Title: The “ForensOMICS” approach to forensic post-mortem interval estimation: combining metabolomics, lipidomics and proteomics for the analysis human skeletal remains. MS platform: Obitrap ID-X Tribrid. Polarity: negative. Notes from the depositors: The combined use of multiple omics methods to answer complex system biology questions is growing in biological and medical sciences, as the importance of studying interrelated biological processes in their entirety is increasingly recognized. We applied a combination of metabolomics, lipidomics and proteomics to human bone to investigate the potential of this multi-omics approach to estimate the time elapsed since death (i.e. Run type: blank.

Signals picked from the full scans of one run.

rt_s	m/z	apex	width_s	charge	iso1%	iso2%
541	370.885	2.3e4	8	-	-	-
541	847.668	2.4e4	2	-	-	-
541	644.848	2.4e4	2	-	-	-
541	710.823	2.1e4	2	-	-	-
541	462.877	2.0e4	4	-	-	-
541	904.604	3.0e4	4	-	-	-
541	832.658	2.2e4	2	-	-	-
541	908.639	2.0e4	3	-	-	-
541	386.860	2.6e4	14	-	-	-
541	937.700	2.3e4	5	-	-	-
541	625.260	2.2e4	6	-	-	-
541	916.670	2.2e4	3	-	-	-
541	784.826	2.2e4	4	-	-	-
541	530.864	2.1e4	2	-	-	-
541	501.145	2.0e4	8	-	-	-
542	690.389	2.2e4	6	-	-	-
542	634.888	2.1e4	8	-	-	-
543	448.849	2.4e4	1	-	-	-
543	1061.829	2.4e4	2	-	-	-
543	1077.836	2.3e4	2	-	-	-
543	398.885	2.5e4	11	-	-	-
544	998.685	2.5e4	2	-	-	-
544	915.606	2.1e4	2	-	-	-
544	618.765	2.0e4	2	-	-	-
544	605.885	2.0e4	7	-	-	-
544	576.861	2.4e4	20	-	-	-
544	884.600	2.1e4	9	-	-	-
544	595.857	2.1e4	11	-	-	-
544	651.368	2.1e4	9	-	-	-
544	668.839	2.1e4	3	-	-	-
545	777.590	2.8e4	7	-	-	-
545	871.633	2.6e4	2	-	-	-
545	694.783	2.8e4	4	-	-	-
545	790.403	2.3e4	13	-	-	-
545	598.853	2.3e4	4	-	-	-
545	678.361	2.2e4	7	-	-	-
545	908.642	2.4e4	2	-	-	-
545	767.574	2.1e4	3	-	-	-
545	652.809	2.0e4	3	-	-	-
545	687.429	2.7e4	3	-	-	-
